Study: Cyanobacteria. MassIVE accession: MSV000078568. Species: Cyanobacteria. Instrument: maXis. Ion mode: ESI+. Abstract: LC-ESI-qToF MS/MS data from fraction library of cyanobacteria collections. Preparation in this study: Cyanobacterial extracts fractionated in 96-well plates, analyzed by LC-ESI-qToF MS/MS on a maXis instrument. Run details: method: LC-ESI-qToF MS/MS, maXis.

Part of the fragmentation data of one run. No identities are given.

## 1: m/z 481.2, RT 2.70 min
159.0 5
206.9 7
319.9 5
336.5 6
368.0 6
372.8 5
379.2 7
420.3 5
441.3 11
481.3 100

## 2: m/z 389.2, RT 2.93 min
269.9 8
300.4 7
318.9 7
331.2 8
336.5 9
352.0 7
387.2 7
387.2 12
389.3 100
389.3 11

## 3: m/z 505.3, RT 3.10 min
189.1 6
257.0 5
283.2 6
293.0 7
364.8 5
366.9 5
417.0 6
439.9 5
503.3 6
505.3 100

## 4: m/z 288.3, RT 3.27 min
134.1 9
144.1 8
158.1 8
180.0 7
220.9 8
237.1 8
250.0 7
256.0 7
286.3 18
288.3 100

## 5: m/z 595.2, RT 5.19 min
123.0 9
127.1 12
275.1 9
321.2 7
372.9 9
424.9 8
426.9 7
557.3 7
571.2 7
595.2 100

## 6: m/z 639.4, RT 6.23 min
199.1 7
227.0 10
329.2 7
361.2 7
504.9 14
522.0 8
529.9 8
578.8 9
639.4 100
639.5 7

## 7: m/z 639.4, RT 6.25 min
133.0 6
133.1 6
157.1 7
236.2 6
357.1 7
446.6 6
509.8 6
536.8 6
587.3 6
639.4 100

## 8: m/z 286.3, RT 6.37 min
128.1 5
132.3 5
151.2 4
167.0 5
220.9 5
240.9 4
284.3 15
286.2 5
286.3 5
286.3 100

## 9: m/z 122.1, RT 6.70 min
61.1 6
92.0 6
106.0 7
106.1 15
106.9 6
107.0 5
107.1 18
108.1 7
122.0 5
122.1 100

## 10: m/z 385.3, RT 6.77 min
129.6 8
133.1 10
149.1 9
232.9 9
300.2 9
307.5 14
319.0 9
343.9 10
363.0 10
385.3 100

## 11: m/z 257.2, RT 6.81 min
123.1 8
195.9 10
197.9 8
213.9 11
239.1 12
257.1 8
257.1 100
257.1 24
257.2 9
257.2 33

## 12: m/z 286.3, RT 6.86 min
144.1 5
153.0 5
161.0 5
201.0 6
220.9 11
267.2 5
268.3 5
284.2 5
284.3 9
286.3 100

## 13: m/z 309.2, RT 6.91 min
183.1 6
223.1 6
239.1 7
239.9 6
254.2 6
259.2 8
263.9 7
309.1 11
309.2 7
309.2 100

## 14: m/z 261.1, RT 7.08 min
111.9 9
120.1 8
144.0 6
173.1 6
180.9 7
221.2 6
259.1 4
259.1 10
259.3 7
261.1 100

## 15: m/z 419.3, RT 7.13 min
127.1 15
288.9 26
293.2 12
350.9 30
356.2 12
417.2 53
417.2 16
417.2 22
419.1 24
419.3 100

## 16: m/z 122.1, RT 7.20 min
60.9 5
93.1 9
99.3 7
100.0 5
105.0 7
106.1 6
107.1 13
108.1 7
122.0 6
122.1 100

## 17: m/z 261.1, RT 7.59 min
111.9 6
135.0 8
139.1 7
181.0 6
181.2 6
222.2 5
240.7 7
259.1 11
261.1 100
261.2 6

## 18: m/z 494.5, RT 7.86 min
288.9 17
334.2 10
356.9 13
361.0 10
407.2 8
424.9 9
439.2 9
448.9 10
492.8 9
494.6 100

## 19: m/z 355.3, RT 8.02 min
220.9 25
288.9 24
314.3 9
331.3 17
336.3 10
353.3 45
355.2 15
355.2 21
355.2 28
355.3 100

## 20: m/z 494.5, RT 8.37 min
191.0 6
214.1 7
215.1 7
226.9 7
226.9 13
270.3 7
288.9 15
383.8 8
426.0 6
494.6 100

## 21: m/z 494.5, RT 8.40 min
109.1 7
215.1 7
227.0 16
270.3 10
288.9 26
340.3 6
356.0 6
444.0 6
492.3 8
494.6 100

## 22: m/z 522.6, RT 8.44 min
217.1 4
359.2 4
382.8 4
388.9 4
410.8 4
453.3 4
455.2 3
461.2 4
512.8 4
522.6 100

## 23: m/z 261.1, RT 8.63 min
153.5 9
218.9 6
231.1 6
234.9 6
235.9 6
240.0 7
259.1 8
259.1 16
259.3 12
261.1 100

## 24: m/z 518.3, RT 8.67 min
227.0 42
472.8 45
485.3 51
503.3 53
515.4 100
515.9 53
516.3 46
516.5 61
518.3 91
518.5 43

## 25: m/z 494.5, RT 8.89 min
226.9 6
242.3 4
288.9 6
289.9 7
294.0 4
415.1 4
463.8 4
492.3 6
494.6 100
494.8 5

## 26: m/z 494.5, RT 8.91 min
177.1 5
227.0 5
242.3 4
288.9 7
292.9 5
419.3 5
470.0 5
491.3 10
494.6 100
494.8 5

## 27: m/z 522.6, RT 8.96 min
481.0 2
485.3 2
489.3 2
500.4 2
507.4 2
517.3 2
520.3 2
520.6 2
522.3 2
522.6 100

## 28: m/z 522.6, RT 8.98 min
184.9 2
201.1 2
206.2 2
289.1 2
314.9 2
386.9 2
507.8 2
522.3 2
522.4 2
522.6 100

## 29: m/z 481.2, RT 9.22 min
157.1 8
177.1 8
193.9 9
226.1 10
232.1 11
295.7 8
349.2 8
359.3 8
414.1 8
481.3 100

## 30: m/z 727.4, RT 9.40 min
133.0 9
159.0 10
220.9 10
222.1 9
226.6 10
430.9 12
543.8 9
657.4 14
723.3 9
727.5 100

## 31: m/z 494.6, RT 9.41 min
150.7 4
218.9 4
227.0 9
288.9 12
311.2 4
463.3 7
491.4 4
492.3 4
494.3 4
494.6 100

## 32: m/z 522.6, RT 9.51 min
227.2 1
253.9 1
253.9 1
270.3 2
389.9 1
454.8 1
485.2 1
520.3 1
520.6 2
522.6 100

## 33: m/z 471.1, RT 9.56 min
116.1 13
172.1 27
266.0 22
267.0 8
468.8 16
469.3 14
469.4 11
471.0 8
471.1 100
471.3 11

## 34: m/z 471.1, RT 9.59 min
172.1 40
201.0 10
283.2 8
286.0 10
387.3 10
460.8 7
468.8 10
469.3 8
471.1 100
471.3 12

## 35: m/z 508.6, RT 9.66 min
218.1 7
220.9 7
225.2 7
227.0 6
282.3 7
306.0 7
344.0 7
506.6 7
508.4 7
508.6 100

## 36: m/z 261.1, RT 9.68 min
74.3 5
84.3 5
118.5 4
206.2 5
226.5 5
236.1 4
259.1 9
261.1 10
261.1 100

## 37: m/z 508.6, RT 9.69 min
127.0 8
185.1 8
210.2 8
226.9 9
259.1 8
308.9 9
327.2 9
371.2 9
508.3 18
508.6 100

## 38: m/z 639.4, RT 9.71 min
159.0 9
174.9 10
201.0 10
288.9 11
293.7 12
307.3 10
368.0 10
370.9 11
569.3 11
639.4 100

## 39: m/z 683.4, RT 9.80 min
186.1 12
196.2 11
203.1 9
289.1 9
306.9 9
430.9 9
529.8 9
681.4 13
683.4 9
683.4 100

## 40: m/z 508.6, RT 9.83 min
144.1 12
166.1 6
227.2 6
271.3 5
362.9 6
373.2 6
441.3 6
506.8 6
508.3 6
508.6 100

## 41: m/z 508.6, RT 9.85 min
166.1 12
179.1 8
184.9 11
188.1 9
253.1 7
277.9 10
287.2 8
373.2 8
508.3 11
508.6 100

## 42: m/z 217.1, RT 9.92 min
151.5 8
193.1 5
215.1 5
215.1 7
216.9 6
217.1 10
217.1 100
217.1 5

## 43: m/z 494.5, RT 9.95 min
227.0 14
288.9 4
311.2 3
362.9 3
398.8 3
479.4 3
491.3 6
492.3 3
494.3 4
494.6 100

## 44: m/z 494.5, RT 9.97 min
121.0 3
159.0 5
178.1 3
227.0 28
227.0 4
255.1 4
288.9 4
402.8 4
494.6 100
494.9 3

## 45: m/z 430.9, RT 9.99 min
159.0 12
212.5 8
227.0 100
227.0 10
228.0 9
320.9 8
415.3 9
429.2 21
429.3 11
431.3 8

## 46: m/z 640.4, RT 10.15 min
199.1 26
227.0 47
235.2 23
297.3 24
507.2 28
569.3 32
570.3 24
638.4 23
640.4 100
640.6 32

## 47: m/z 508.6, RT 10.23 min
227.0 4
254.6 3
256.3 4
270.3 4
306.9 5
406.2 3
441.3 3
505.1 3
508.3 6
508.6 100

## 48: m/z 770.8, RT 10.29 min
155.3 12
159.0 17
227.0 100
362.9 30
430.9 22
498.9 27
566.9 31
634.9 30
702.9 19
770.5 13

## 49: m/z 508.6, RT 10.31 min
184.9 2
219.1 2
256.3 2
279.0 3
306.9 3
339.1 3
422.2 2
442.8 2
508.3 11
508.6 100

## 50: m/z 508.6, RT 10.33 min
107.0 3
226.9 3
256.3 3
306.9 3
308.9 3
327.2 3
421.3 3
428.3 3
508.3 11
508.6 100

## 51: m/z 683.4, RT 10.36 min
215.1 7
227.0 6
242.9 7
323.4 7
568.8 6
591.1 7
613.4 7
638.2 8
681.5 8
683.4 100

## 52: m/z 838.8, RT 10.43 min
227.0 100
335.5 12
362.9 19
430.9 15
498.9 19
566.9 34
634.9 13
641.2 12
702.9 37
735.6 11

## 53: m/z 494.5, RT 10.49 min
190.9 7
226.9 22
269.3 7
270.3 8
297.2 7
362.9 10
455.3 9
463.3 7
494.2 9
494.6 100

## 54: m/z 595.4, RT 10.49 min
166.1 11
184.9 11
226.9 15
341.4 9
355.1 9
388.9 9
558.8 10
593.4 11
595.4 100
595.5 12

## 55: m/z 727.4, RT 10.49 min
159.0 11
184.9 12
227.0 30
252.9 16
454.8 13
547.8 11
592.8 11
661.8 11
725.5 14
727.5 100

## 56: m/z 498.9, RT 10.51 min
188.1 10
227.0 100
293.0 9
362.9 13
452.5 13
495.6 14
496.4 10
496.6 20
497.2 15
497.3 14

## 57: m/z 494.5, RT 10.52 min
226.9 13
242.3 17
361.8 7
452.5 8
477.4 7
491.3 8
492.3 8
492.7 10
494.3 10
494.6 100

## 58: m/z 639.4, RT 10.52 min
108.0 8
214.1 6
226.9 10
262.9 6
266.0 8
498.9 7
500.9 9
570.3 6
639.3 8
639.4 100

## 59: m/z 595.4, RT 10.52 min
112.9 8
184.9 13
227.0 11
385.2 9
525.3 10
526.3 10
529.3 7
592.4 14
593.5 8
595.4 100

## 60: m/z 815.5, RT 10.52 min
159.0 15
227.0 21
277.2 9
323.9 7
362.9 12
404.9 7
540.9 8
813.6 35
815.5 100
815.6 9

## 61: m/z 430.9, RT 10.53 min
141.1 9
159.0 16
227.0 100
228.0 10
311.3 9
397.2 11
415.3 13
428.3 10
429.3 31
431.2 11

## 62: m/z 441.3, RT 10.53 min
140.1 10
227.0 8
254.2 9
303.1 10
399.2 11
407.2 9
438.2 18
439.3 11
439.3 11
441.3 100

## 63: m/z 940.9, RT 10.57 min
159.0 13
165.0 13
191.1 12
227.0 47
362.9 14
430.9 32
494.6 15
522.6 100
523.6 90
524.6 27

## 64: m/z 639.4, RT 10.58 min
122.1 12
159.0 15
175.0 8
186.1 7
226.9 15
283.3 10
498.9 8
569.3 16
636.8 9
639.4 100

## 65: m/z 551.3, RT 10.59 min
186.1 11
227.1 12
270.3 12
311.7 12
481.3 22
503.2 11
516.3 10
549.3 12
551.3 100
551.6 20

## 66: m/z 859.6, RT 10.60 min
227.0 7
315.2 4
352.2 4
441.3 100
441.4 4
442.3 27
443.3 4
727.5 4
857.7 8
859.5 20

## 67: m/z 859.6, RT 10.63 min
227.0 4
315.2 6
401.9 4
441.3 100
442.3 39
443.3 3
583.9 3
857.7 9
859.5 24
859.6 4

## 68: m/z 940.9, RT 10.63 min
227.0 15
266.0 6
362.9 8
521.6 6
522.6 100
523.5 4
523.6 37
524.6 16
809.9 5
938.6 4

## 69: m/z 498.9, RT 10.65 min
159.0 19
182.9 9
184.9 11
227.0 100
294.9 14
362.9 26
463.3 9
463.8 14
495.6 33
497.3 14

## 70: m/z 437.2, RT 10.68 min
166.0 6
191.1 5
266.0 7
320.9 11
322.9 6
388.9 5
406.2 7
434.3 7
437.2 5
437.2 100

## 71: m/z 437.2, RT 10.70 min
136.0 8
184.9 9
195.4 7
270.3 9
336.5 7
406.2 10
434.3 11
435.3 11
435.4 7
437.2 100

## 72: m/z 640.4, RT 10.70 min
159.0 29
227.0 34
229.0 30
283.3 51
311.3 35
347.2 28
569.3 35
607.4 35
637.5 30
640.4 100

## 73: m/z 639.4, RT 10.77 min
226.9 20
362.9 14
430.9 13
441.3 13
498.9 10
569.3 18
636.4 9
637.7 9
639.4 100
639.6 9

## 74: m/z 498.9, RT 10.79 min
159.0 15
227.0 100
266.0 13
294.9 10
362.9 17
495.6 15
496.3 8
496.6 10
497.2 10
497.3 11

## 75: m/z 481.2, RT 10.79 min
233.9 5
245.1 5
316.3 5
348.8 5
441.3 94
442.3 33
442.7 5
479.2 5
479.3 9
481.3 100

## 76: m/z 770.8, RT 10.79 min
135.1 11
159.0 18
227.0 100
362.9 36
430.9 25
443.9 11
498.9 57
499.0 12
634.9 15
766.6 12

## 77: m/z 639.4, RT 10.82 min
200.1 11
226.9 11
255.2 18
363.9 11
369.0 10
431.9 11
554.3 9
569.3 13
637.4 9
639.4 100

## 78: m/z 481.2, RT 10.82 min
145.0 8
171.0 7
188.1 8
205.1 8
318.0 7
441.3 100
442.3 52
450.8 8
479.3 9
481.3 52

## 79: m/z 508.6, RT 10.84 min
111.0 2
227.0 3
256.3 3
306.9 4
437.2 5
441.3 22
442.3 3
498.8 2
508.3 3
508.6 100

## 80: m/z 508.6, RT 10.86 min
226.9 3
270.3 3
437.2 3
438.2 3
441.3 19
442.3 3
505.4 3
508.3 10
508.4 3
508.6 100

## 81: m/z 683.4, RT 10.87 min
91.0 6
136.1 7
226.9 11
229.0 7
234.9 6
259.9 6
373.3 6
451.9 6
548.0 7
683.4 100

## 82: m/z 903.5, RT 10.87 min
227.0 100
362.9 23
430.9 26
498.9 14
566.9 12
605.9 10
634.9 24
702.9 25
901.7 19
903.6 29

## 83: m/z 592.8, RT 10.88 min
173.1 86
252.9 100
257.1 60
320.9 81
388.8 62
456.8 63
525.3 62
525.3 77
589.4 59
590.6 60

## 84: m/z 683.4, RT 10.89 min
108.0 6
158.6 6
227.0 24
252.9 7
447.9 7
495.3 6
611.3 6
613.3 10
681.4 13
683.4 100

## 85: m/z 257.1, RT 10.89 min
139.9 9
149.3 7
174.1 6
191.0 7
199.1 8
255.2 8
257.1 7
257.1 100
257.3 6

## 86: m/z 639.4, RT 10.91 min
107.1 9
133.0 8
227.0 10
269.0 9
304.1 8
310.3 10
311.3 15
441.3 11
569.3 19
639.4 100

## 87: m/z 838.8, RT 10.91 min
159.0 15
227.0 100
294.9 19
430.9 42
441.3 18
498.9 31
566.9 24
634.9 25
702.9 23
771.5 16

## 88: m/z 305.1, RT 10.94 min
191.0 5
235.0 5
238.9 7
279.2 5
303.1 8
303.1 19
303.2 5
304.9 4
305.2 100
305.2 5

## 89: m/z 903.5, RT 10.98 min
159.0 28
227.0 100
294.9 19
488.9 18
498.9 15
566.9 16
702.9 24
770.9 19
901.7 21
903.6 43

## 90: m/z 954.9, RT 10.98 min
209.0 11
227.0 29
228.0 9
362.9 11
441.3 19
522.6 100
523.6 42
524.6 22
536.6 14
770.8 11

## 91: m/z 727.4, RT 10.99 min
159.0 9
227.0 21
227.1 9
233.0 10
252.9 16
320.9 11
685.4 25
725.4 10
727.5 100
727.8 13

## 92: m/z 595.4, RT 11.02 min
167.1 11
173.1 17
184.9 20
227.0 15
252.9 16
294.9 12
525.3 23
554.6 10
593.4 11
595.4 100

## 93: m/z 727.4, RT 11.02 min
159.0 12
216.9 8
227.0 22
320.9 16
524.8 10
660.8 11
685.4 12
686.4 14
727.4 9
727.5 100

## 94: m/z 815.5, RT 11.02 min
159.0 13
226.9 34
320.9 11
420.2 10
430.9 12
442.3 9
455.3 21
813.6 39
815.5 100
815.6 15

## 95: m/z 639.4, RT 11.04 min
211.1 7
227.0 14
272.2 7
283.3 14
419.2 7
569.3 8
574.4 8
591.3 7
637.4 14
639.4 100

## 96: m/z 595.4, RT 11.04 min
252.9 13
331.2 10
388.9 13
470.9 11
525.3 28
534.6 10
592.9 10
593.5 9
595.4 100
595.7 11

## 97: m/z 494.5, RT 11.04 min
151.1 10
227.0 52
283.1 10
288.2 9
362.9 13
455.1 9
455.3 73
456.3 32
492.5 12
494.6 100

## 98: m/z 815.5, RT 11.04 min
225.2 11
227.0 37
252.9 15
271.0 11
447.9 14
456.8 14
813.5 14
813.6 36
815.5 100
815.6 13

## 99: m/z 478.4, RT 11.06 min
150.0 24
173.1 26
272.1 25
289.2 36
328.3 22
425.2 23
441.3 100
467.3 28
476.8 25
478.2 22

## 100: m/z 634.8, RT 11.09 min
91.0 14
159.0 25
227.0 100
266.0 13
294.9 12
362.9 57
430.9 43
499.9 13
634.5 16
634.5 16
